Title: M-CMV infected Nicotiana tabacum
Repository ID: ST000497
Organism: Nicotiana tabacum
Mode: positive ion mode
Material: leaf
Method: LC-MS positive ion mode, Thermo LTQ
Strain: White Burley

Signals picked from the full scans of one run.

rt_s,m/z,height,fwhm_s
214,345.4,3.9e4,3
214,98.8,3.7e4,55
214,178.1,3.2e4,2
214,292.4,3.0e4,2
214,358.4,2.1e4,6
214,464.2,2.1e4,6
214,332.3,1.8e4,5
214,529.5,1.8e4,2
214,333.2,1.7e4,2
214,276.2,1.7e4,3
214,293.4,1.6e4,2
214,524.5,1.4e4,4
214,458.6,1.4e4,11
215,294.3,2.8e4,2
215,313.2,2.6e4,2
215,494.5,2.6e4,2
215,298.0,2.3e4,2
215,312.2,2.1e4,4
215,510.3,1.8e4,3
215,523.6,1.7e4,2
215,568.4,1.6e4,2
215,429.4,1.5e4,7
215,612.9,6.3e4,2
215,406.2,5.5e4,1
215,411.4,4.9e4,3
215,405.1,3.9e4,4
215,617.2,3.4e4,3
215,227.3,3.2e4,3
215,417.4,2.8e4,4
215,418.1,2.7e4,2
215,582.3,2.7e4,2
215,419.2,2.7e4,4
215,339.4,2.4e4,2
215,497.5,2.4e4,2
215,269.2,2.4e4,5
215,338.2,2.3e4,2
215,759.5,2.2e4,2
215,450.9,2.2e4,5
215,511.4,2.2e4,3
215,496.4,1.9e4,4
215,467.3,1.8e4,9
215,356.3,1.7e4,2
215,277.1,1.6e4,5
215,499.4,1.5e4,5
215,216.2,7.1e4,2
215,447.0,7.0e4,3
215,234.9,6.6e4,3
215,337.1,6.0e4,2
215,415.3,4.7e4,1
215,596.1,4.7e4,3
215,580.2,4.2e4,3
215,343.1,3.9e4,3
215,329.6,3.4e4,3
215,416.3,3.2e4,3
215,386.0,2.6e4,2
215,254.0,2.6e4,1
215,314.4,2.4e4,3
215,355.3,2.4e4,6
215,571.2,2.2e4,3
215,629.3,1.8e4,1
215,275.1,1.8e4,1
215,512.3,1.5e4,5
215,365.6,1.5e4,4
216,233.2,6.3e4,5
216,610.3,6.0e4,3
216,579.3,5.3e4,2
216,599.2,4.8e4,1
216,227.8,4.5e4,2
216,342.8,4.5e4,3
216,517.1,4.4e4,4
216,448.7,3.9e4,2
216,347.3,3.1e4,3
216,240.0,3.0e4,2
216,316.2,3.0e4,4
216,449.5,2.7e4,3
216,330.3,2.6e4,4
216,221.1,2.4e4,4
216,677.1,2.2e4,3
216,462.3,2.0e4,7
216,552.6,1.8e4,2
216,370.3,1.8e4,6
216,340.3,1.8e4,4
216,468.6,1.8e4,3
216,563.3,1.7e4,3
216,654.3,1.7e4,2
216,319.3,1.5e4,8
216,500.9,1.5e4,2
216,616.0,1.5e4,3
216,452.2,1.5e4,5
216,595.2,6.7e4,2
216,594.3,5.6e4,3
216,597.2,5.4e4,2
216,362.0,4.7e4,2
216,445.2,4.4e4,4
216,414.6,4.3e4,2
216,616.4,3.7e4,4
216,592.3,3.0e4,2
216,776.4,2.8e4,2
216,346.3,2.5e4,4
216,862.6,2.5e4,2
216,593.1,2.3e4,1
216,422.3,2.3e4,2
216,456.5,2.1e4,2
216,320.3,2.1e4,7
216,714.5,1.9e4,5
216,603.1,1.8e4,2
216,517.5,1.7e4,4
216,457.5,1.4e4,5
217,331.2,5.7e4,2
217,413.3,4.7e4,3
217,381.2,4.5e4,3
217,165.1,4.3e4,17
217,364.0,4.1e4,3
217,359.4,3.1e4,3
217,363.1,2.8e4,3
217,336.4,2.2e4,2
217,504.1,2.2e4,4
217,228.2,2.1e4,5
217,564.3,1.7e4,2
217,881.4,1.7e4,3
217,478.7,1.6e4,2
217,348.3,1.5e4,4
217,255.3,1.5e4,4
217,398.2,1.5e4,2
217,492.6,1.4e4,3
217,297.4,3.3e4,3
217,469.6,2.4e4,4
217,601.2,2.0e4,4
217,701.8,1.6e4,4
217,342.3,3.6e4,3
217,604.2,2.3e4,2
217,409.4,2.2e4,2
217,444.1,2.2e4,2
217,696.5,2.1e4,3
217,431.5,2.0e4,4
217,140.1,1.9e4,8
217,341.3,1.9e4,4
217,404.2,1.8e4,6
218,92.3,4.5e4,3
218,841.4,3.5e4,3
218,292.3,3.1e4,3
218,314.1,2.1e4,3
218,335.2,1.8e4,2
218,162.1,1.4e4,3
218,863.5,1.4e4,2
218,357.5,6.3e4,4
218,475.5,5.0e4,4
218,241.3,3.4e4,4
218,722.5,2.9e4,2
218,718.2,2.1e4,2
218,716.6,1.8e4,4
218,717.4,1.7e4,4
219,242.1,5.7e4,2
219,225.1,4.3e4,2
219,114.1,1.9e4,13
219,715.6,1.6e4,4
219,352.3,1.5e4,3
219,144.1,1.4e4,36
219,157.1,2.3e4,6
219,272.3,4.5e4,5
219,327.4,3.2e4,2
219,343.2,3.1e4,2
219,300.3,2.8e4,4
219,477.7,1.5e4,3
219,441.3,1.4e4,7
219,158.2,1.4e4,11
220,299.3,3.5e4,2
220,290.3,1.7e4,6
220,440.6,1.6e4,6
220,305.2,3.2e4,4
220,130.1,1.9e4,12
220,451.7,1.7e4,2
220,580.4,1.5e4,1
221,85.1,2.9e4,59
221,839.4,2.4e4,4
221,334.3,2.1e4,2
221,148.1,2.0e4,35
221,303.4,1.9e4,4
221,258.2,1.5e4,7
221,406.0,7.3e4,2
221,388.2,4.9e4,2
221,411.4,4.5e4,2
221,541.2,2.5e4,2
221,455.2,2.3e4,2
221,230.2,2.2e4,5
221,453.6,2.1e4,5
221,119.0,2.1e4,34
221,246.0,2.1e4,4
221,823.3,6.7e4,2
221,379.3,6.6e4,2
221,350.3,4.0e4,3
221,840.2,3.2e4,1
221,325.3,2.9e4,2
221,686.3,2.6e4,2
221,845.6,2.4e4,2
221,386.2,1.6e4,6
221,544.6,1.5e4,13
221,429.5,1.4e4,2
222,434.2,4.6e4,2
222,378.2,4.1e4,2
222,364.4,3.5e4,6
222,390.6,1.5e4,5
222,162.1,4.0e4,3
222,145.1,2.6e4,8
222,439.4,2.3e4,3
222,273.2,2.2e4,5
222,346.2,1.8e4,3
222,384.3,1.6e4,5
222,536.5,1.6e4,4
222,107.0,1.4e4,20
222,537.5,1.4e4,7
222,415.3,1.4e4,4
223,511.6,2.8e4,3
223,115.2,2.4e4,9
223,133.0,2.0e4,18
223,129.0,2.0e4,23
223,297.0,1.8e4,5
223,237.2,1.6e4,20
223,449.5,1.5e4,5
223,468.3,5.1e4,2
223,276.2,2.7e4,3
223,194.1,2.5e4,12
223,326.3,2.3e4,3
223,660.3,2.0e4,3
223,320.2,1.8e4,5
223,659.3,1.7e4,2
223,470.4,1.7e4,4
223,387.3,1.6e4,3
223,403.3,1.4e4,3
223,535.4,1.4e4,3
224,472.4,1.9e4,5
224,268.1,1.8e4,8
224,376.3,1.6e4,3
224,528.1,1.4e4,4
225,370.4,2.7e4,4
225,473.5,2.3e4,7
225,256.2,2.3e4,3
225,125.0,1.8e4,10
225,360.1,4.8e4,2
225,763.1,3.7e4,3
225,209.2,3.0e4,12
225,455.4,2.9e4,4
225,461.2,2.4e4,3
225,365.3,2.1e4,4
225,517.2,2.0e4,2
225,504.5,1.7e4,3
225,546.2,1.4e4,5
225,176.1,3.2e4,3
225,271.3,2.1e4,4
225,411.5,1.4e4,3
226,285.2,5.6e4,2
226,270.2,5.2e4,3
226,401.3,4.0e4,3
226,350.4,3.4e4,2
226,471.6,3.0e4,2
226,275.2,2.1e4,2
226,595.1,2.1e4,2
226,759.6,2.0e4,13
226,402.1,1.9e4,2
226,821.0,1.9e4,4
226,442.0,1.4e4,3
226,545.3,2.5e4,2
226,408.2,1.6e4,11
226,247.2,1.4e4,3
227,861.5,3.6e4,1
227,442.4,1.6e4,6
227,918.7,1.4e4,3
227,241.1,2.7e4,4
227,345.3,2.1e4,3
227,559.5,1.6e4,5
227,504.3,1.5e4,11
228,331.4,2.5e4,3
228,362.2,2.4e4,2
228,309.2,2.1e4,3
228,363.3,1.9e4,3
228,344.2,1.8e4,3
228,326.2,1.5e4,4
228,261.3,1.4e4,6
228,124.0,5.7e4,35
228,226.1,2.3e4,5
228,245.2,1.7e4,5
228,451.3,1.5e4,4
228,791.7,1.5e4,4
228,478.1,1.4e4,6
228,828.9,1.4e4,3
228,225.1,5.5e4,3
228,493.5,4.4e4,2
228,264.2,2.7e4,2
228,463.5,2.3e4,4
228,269.3,1.9e4,5
228,550.3,1.4e4,7
229,321.3,7.5e4,2
229,190.0,6.6e4,3
229,492.5,5.7e4,2
229,295.4,3.9e4,7
229,823.6,2.4e4,3
229,265.3,1.7e4,3
229,558.5,1.6e4,4
229,497.9,1.4e4,4
229,183.0,4.2e4,4
229,315.4,2.7e4,6
229,456.4,2.0e4,7
229,539.4,1.9e4,6
229,457.5,1.7e4,5
230,173.0,3.6e4,2
230,423.5,3.4e4,2
230,534.0,3.3e4,3
230,300.1,3.1e4,3
230,283.2,2.8e4,4
230,926.4,2.7e4,2
230,298.3,2.5e4,4
230,312.1,2.0e4,6
230,515.2,1.5e4,10
230,430.3,1.5e4,6
230,297.0,1.4e4,8
230,299.2,6.6e4,2
230,149.0,4.0e4,3
230,312.9,2.4e4,2
230,371.2,2.3e4,3
231,185.1,6.3e4,4
231,288.2,3.0e4,5
231,489.4,1.7e4,4
231,86.4,6.0e4,7
231,258.0,5.4e4,3
231,346.3,2.9e4,3
231,384.3,2.2e4,3
231,241.1,2.2e4,3
231,251.2,1.9e4,2
231,534.5,1.8e4,3
231,760.4,1.6e4,6
231,263.2,1.5e4,6
231,376.2,5.2e4,2
231,278.5,4.0e4,3
231,383.3,4.0e4,2
231,382.3,3.4e4,2
231,361.4,3.3e4,2
231,292.3,3.0e4,2
231,406.3,2.4e4,2
231,345.3,2.2e4,4
231,381.3,2.2e4,2
231,517.2,1.9e4,3
231,491.9,1.8e4,3
231,533.0,1.7e4,5
231,360.4,1.6e4,3
232,319.1,5.3e4,2
232,188.1,3.8e4,3
232,259.1,3.8e4,2
232,512.1,1.9e4,3
232,260.1,1.7e4,3
232,257.4,1.6e4,4
232,535.8,1.4e4,5
232,186.1,4.1e4,31
232,393.3,4.0e4,2
232,445.4,3.2e4,3
232,494.7,1.7e4,3
232,584.6,1.5e4,3
232,466.4,1.4e4,3
233,295.0,2.8e4,4
233,666.2,2.6e4,2
233,837.8,4.5e4,2
233,397.4,2.7e4,2
234,821.3,4.6e4,4
234,823.2,3.8e4,2
234,313.3,2.8e4,2
234,838.4,2.7e4,3
234,843.4,2.0e4,3
234,314.3,1.7e4,4
234,482.5,1.4e4,6
234,472.8,6.3e4,3
234,820.8,2.4e4,7
234,756.6,2.3e4,6
234,495.3,2.0e4,4
234,308.5,1.8e4,1
234,454.5,1.7e4,5
234,483.4,1.6e4,6
234,468.2,1.6e4,2
235,295.3,3.6e4,3
235,478.7,2.9e4,2
235,620.0,2.8e4,3
235,501.4,2.5e4,3
235,488.1,1.8e4,3
235,545.5,1.4e4,4
235,389.4,6.3e4,2
235,92.4,4.5e4,3
235,390.4,4.2e4,3
235,232.0,3.0e4,6
235,193.1,2.6e4,3
235,355.7,2.4e4,3
235,619.5,2.3e4,3
235,511.1,1.9e4,3
235,250.2,1.8e4,3
235,740.8,1.8e4,4
235,105.1,3.4e4,21
235,467.5,3.2e4,3
235,216.1,3.0e4,3
235,518.1,2.1e4,2
236,519.2,2.6e4,2
236,319.2,5.6e4,2
236,363.2,2.1e4,2
236,520.4,1.5e4,3
